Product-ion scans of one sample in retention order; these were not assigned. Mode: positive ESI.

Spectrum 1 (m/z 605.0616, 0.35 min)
338.0323 100
444.0336 54
446.0304 53
391.0321 51
445.0329 50
285.0316 44
340.0298 38
336.0349 34
499.0311 31
177.0334 29

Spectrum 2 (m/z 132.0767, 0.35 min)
90.0516 100
86.0930 35
114.0582 11
72.0512 7
68.0487 7
86.0568 5
86.0696 4
87.0534 3
87.0784 3

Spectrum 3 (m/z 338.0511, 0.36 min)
177.0423 100
179.0409 86
71.0384 16
285.0433 15
88.0631 15
162.0501 12
105.0910 11
220.0656 8
73.0353 5
90.0611 5

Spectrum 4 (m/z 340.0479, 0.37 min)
179.0403 100
176.0656 59
181.0398 36
177.0464 35
177.0354 28
323.1154 28
176.0346 26
323.0972 26
90.0610 24
340.0515 24

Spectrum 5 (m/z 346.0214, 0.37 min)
346.0209 100
186.9530 43
302.0316 19
80.9484 16
97.9741 13
115.0005 12
214.0493 11
203.9791 10
263.9857 10
284.0205 9

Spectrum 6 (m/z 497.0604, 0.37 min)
316.7757 100
198.8605 23
299.0097 23
380.8965 18
320.9381 16
322.9365 15
200.8611 15
258.8156 15
135.0029 14
415.1027 14

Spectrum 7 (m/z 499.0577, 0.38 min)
318.7693 100
268.9980 83
416.9133 66
135.0016 62
207.0117 60
260.9298 55
203.0534 53
299.0118 51
276.9084 44
112.8962 42

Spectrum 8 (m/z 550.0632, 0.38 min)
467.9160 100
244.9531 95
140.0671 86
268.9958 83
245.9551 45
186.9949 41
409.9574 40
468.0190 34
386.0837 31
384.9118 30

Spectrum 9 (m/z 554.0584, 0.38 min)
411.9644 100
493.9691 56
226.1044 48
260.9253 35
112.8919 34
226.0235 33
471.8909 32
269.0029 30
389.9746 25
390.1050 25

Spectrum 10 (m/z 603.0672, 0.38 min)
291.1081 100
299.0102 52
262.9254 52
462.8452 50
460.8454 38
603.0603 36
260.9270 36
112.8968 35
317.0882 34
114.8912 32

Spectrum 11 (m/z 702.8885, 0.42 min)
702.8914 100
292.8740 53
276.9019 52
538.8782 48
300.9462 35
522.9097 34
440.9013 33
456.8809 33
218.9413 31
136.9389 30

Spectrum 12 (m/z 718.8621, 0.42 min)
718.8600 100
292.8748 60
538.8834 49
456.8797 39
554.8635 38
276.9024 34
300.9461 22
316.9201 17
440.9085 15
218.9420 15

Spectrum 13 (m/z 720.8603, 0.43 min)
720.8590 100
540.8800 41
294.8730 40
556.8556 31
292.8741 23
458.8814 22
278.8997 19
622.8789 18
376.9295 14
300.9447 13

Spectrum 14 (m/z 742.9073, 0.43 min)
742.9054 100
562.9275 71
300.9461 60
480.9262 50
578.9020 41
464.9510 41
316.9189 41
218.9426 30
136.9397 21
644.9329 21

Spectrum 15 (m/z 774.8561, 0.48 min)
774.8537 100
316.9198 88
594.8749 78
496.9004 75
578.9014 63
676.8797 38
480.9259 35
398.9245 31
234.9167 30
218.9422 28

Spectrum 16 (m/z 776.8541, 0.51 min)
316.9201 100
618.8214 88
596.8802 81
717.0914 77
318.9190 75
498.9018 74
218.9424 73
618.8353 69
716.8231 61
520.8638 55

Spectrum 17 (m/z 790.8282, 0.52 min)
610.8519 100
496.8902 78
387.1814 74
594.8738 69
790.8311 68
316.9160 63
404.2044 63
512.8770 62
414.8999 55
234.9160 39

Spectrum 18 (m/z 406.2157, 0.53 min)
389.1858 100
406.2167 38
346.0209 25
105.0698 23
121.0644 16
106.0738 12
122.0682 10
269.1286 10
268.1253 6
123.0701 4

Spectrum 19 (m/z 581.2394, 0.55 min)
283.1072 100
581.2387 26
241.0958 20
295.1076 6
255.1115 3

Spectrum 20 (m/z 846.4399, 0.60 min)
415.2090 100
432.2357 41
846.4384 16
119.0853 13
281.1380 8
135.0802 4

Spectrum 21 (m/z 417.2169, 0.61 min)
417.2130 100
119.0851 75
120.0887 47
121.0913 13
135.0799 3
283.1465 2
136.0822 2

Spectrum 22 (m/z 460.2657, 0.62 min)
460.2675 100
415.2101 46
119.0844 39
443.2071 16
135.0790 9
281.1375 8
147.0668 2
129.0530 1
107.0846 1

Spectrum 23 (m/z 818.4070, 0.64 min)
415.2104 100
432.2379 56
387.1793 25
818.4102 24
404.2057 15
119.0851 12
281.1362 5
135.0805 3

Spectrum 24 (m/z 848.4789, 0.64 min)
416.2144 100
415.2106 67
417.2169 63
433.2407 50
434.2434 34
432.2375 34
119.0849 21
120.0882 8
281.1376 7
282.1410 5

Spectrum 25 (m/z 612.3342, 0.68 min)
198.1271 100
612.3285 55
552.1343 16
91.0546 4
181.1008 4

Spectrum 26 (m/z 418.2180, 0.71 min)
418.2197 100
119.0855 78
120.0885 62
121.0917 17
249.1117 15
136.0826 13
133.0632 7
401.1985 6
267.1183 5
135.0827 4

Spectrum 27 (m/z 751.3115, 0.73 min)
437.1904 100
337.1033 12
751.3040 11
453.1639 5
337.2265 4

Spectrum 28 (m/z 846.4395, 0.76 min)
415.2103 100
432.2372 35
846.4398 12
119.0862 12
281.1391 7
135.0806 3

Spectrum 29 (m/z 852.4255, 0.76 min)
437.1932 100
438.1974 97

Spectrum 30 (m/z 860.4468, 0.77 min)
429.2274 100
446.2535 82
415.2129 46
860.4509 42
432.2382 22
119.0855 13
454.1707 8
473.2621 7
474.2708 7
445.2502 6

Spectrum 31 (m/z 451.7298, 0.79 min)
434.8787 100
416.3068 32
98.9847 29
322.9117 25
398.3075 16
397.3166 16
434.3279 12
224.1957 9
210.9527 9
434.2067 8

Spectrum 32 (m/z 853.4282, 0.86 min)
438.1951 100
439.1977 65
437.1920 64

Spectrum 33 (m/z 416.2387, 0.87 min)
119.0852 100
120.0886 59
399.1927 50
343.1310 40
135.0801 14
133.0644 8
287.0652 8
136.0830 7
185.0943 6
282.1398 5

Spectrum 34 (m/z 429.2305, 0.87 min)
429.2351 100
119.0849 37
369.1754 19
313.1173 9
133.0981 9
360.9530 7
330.2159 6
313.1436 6
59.0614 5
257.0587 4

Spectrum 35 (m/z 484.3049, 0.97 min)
484.3042 100
88.1124 57
431.3503 53
467.3702 48
449.3600 45
413.3389 31
403.3567 26
389.3401 8
395.3315 4
421.3603 4

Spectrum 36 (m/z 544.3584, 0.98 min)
544.3607 100
88.1127 27
488.1022 3
471.1238 3
527.1854 3
355.2748 2
484.1204 2
438.1921 2
526.3100 2
383.3086 1

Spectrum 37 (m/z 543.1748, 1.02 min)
543.1707 100
526.1860 25
487.1014 22
184.0734 22
470.1259 15
437.1856 13
525.3180 11
231.2502 10
230.2506 9
470.1013 8

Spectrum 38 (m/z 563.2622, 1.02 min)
59.0627 100
527.3124 13
507.2001 13
503.3091 10
459.3030 9
443.2394 9
399.0136 9
420.9866 6
338.9723 4

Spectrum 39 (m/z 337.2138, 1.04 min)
337.2119 100
216.9507 16
187.1095 10
59.0638 10
214.9543 7
133.0639 6
256.9666 5
159.1186 5
83.0521 4
98.9734 3

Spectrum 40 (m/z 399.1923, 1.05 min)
338.9683 100
343.1269 97
399.1927 78
119.0857 66
256.9662 45
287.0720 14
356.9791 13
382.2727 10
299.1588 10
227.0474 9

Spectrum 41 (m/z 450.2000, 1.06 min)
433.1790 100
119.0852 56
433.1604 38
450.2005 30
432.8900 17
338.0323 14
135.0790 9
337.0242 9
397.3036 7
155.0695 6

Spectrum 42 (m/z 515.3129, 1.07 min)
515.3127 100
59.0624 13
119.0841 1
88.1120 1
439.2498 1
414.1776 1
498.2405 1
480.3587 1
133.0910 1

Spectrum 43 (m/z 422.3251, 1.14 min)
422.3256 100
349.0959 16
405.1579 16
293.0315 5
85.0299 4
327.0498 2
405.1391 2
405.2583 2
362.0210 2
175.0162 1

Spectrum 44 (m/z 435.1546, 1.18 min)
435.1529 100
193.0130 13
305.1377 13
323.1541 4
165.0196 1
312.8737 1
283.1464 1
389.3460 1
382.3294 1
211.0275 1

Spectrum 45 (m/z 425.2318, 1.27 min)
133.0647 100
425.2323 62
291.1596 53
408.3300 20
233.1174 19
141.0893 17
390.3039 15
249.1176 14
239.1433 13
135.0808 10

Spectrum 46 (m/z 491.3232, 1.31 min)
491.3207 100
184.0719 19
474.3154 6
473.3536 6
59.0615 3
86.0945 3
489.7947 2
473.3716 2
104.1108 2
166.0591 2

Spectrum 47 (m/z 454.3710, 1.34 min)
454.3744 100
283.1779 56
437.3455 41
133.0836 13
89.0614 12
413.2677 11
419.3229 9
452.7434 5
239.1514 4
179.1298 3

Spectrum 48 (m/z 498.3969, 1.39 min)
498.3957 100
481.3771 36
327.2042 32
133.0860 13
372.9759 10
177.1077 8
89.0596 8
287.2563 5
265.1701 3
344.9466 3

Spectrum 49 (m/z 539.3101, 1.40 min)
539.3149 100
521.4194 14
502.3254 11
520.3400 6
104.1082 6
319.1975 5
455.1828 5
504.4155 4
537.6089 4
509.7684 4

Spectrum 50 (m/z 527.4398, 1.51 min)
527.4383 100
468.2776 46
59.0625 34
467.2726 9
104.1062 8
184.0701 7
510.4008 5
240.0990 5
520.3376 5
344.2841 4

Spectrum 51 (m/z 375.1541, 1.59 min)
256.9672 100
142.0789 85
173.0561 74
375.1554 70
157.1029 61
59.0664 32
274.9714 26
225.0859 12
129.0689 6

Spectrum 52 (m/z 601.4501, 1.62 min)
416.2584 100
415.2536 73
133.0852 37
584.4447 28
177.1116 21
89.0604 17
134.0884 9
519.3135 9
178.1144 7
221.1366 7

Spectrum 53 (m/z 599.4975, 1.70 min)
582.2405 100
59.0623 36
496.3388 33
582.1942 20
526.1916 17
582.2651 16
526.1679 11
497.3336 11
184.0742 9
539.3170 8

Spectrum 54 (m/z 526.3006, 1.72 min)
526.3019 100
327.2000 91
518.3336 66
509.4059 47
459.2389 42
475.2206 32
104.1065 26
483.2506 18
203.0049 15
262.0859 10

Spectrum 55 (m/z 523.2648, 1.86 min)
184.0729 100
505.3474 43
185.0759 27
104.1074 19
124.9994 6
105.1105 5
340.2925 4
523.2667 3
521.6916 3
86.0973 3

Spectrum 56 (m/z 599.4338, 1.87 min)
319.1934 100
599.4398 66
337.2071 14

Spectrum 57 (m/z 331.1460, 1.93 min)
235.1497 100
220.1248 88
331.1433 42
149.0242 27
314.1492 25
150.0275 17
281.1115 17
237.1656 14
206.0913 12
92.0586 11

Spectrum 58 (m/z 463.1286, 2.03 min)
281.0496 100
223.0606 51
297.0806 39
355.0728 32
371.1004 24
149.0447 19
445.1328 19
267.0059 16
207.0381 13
207.0272 12

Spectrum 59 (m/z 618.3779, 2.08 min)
618.3763 100
88.1127 27
531.2704 3
119.0853 1

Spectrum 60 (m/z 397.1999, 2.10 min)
397.1978 100
119.0842 48
296.1879 11
263.1330 10
352.3214 6
338.9584 6
133.0607 5
216.9507 3
69.0394 3
256.9630 2

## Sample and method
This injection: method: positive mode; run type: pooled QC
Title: Metabolomics Workbench ST000669 - GNPS - Characterization of Retinal Exudates in Coats Disease - lipid profile
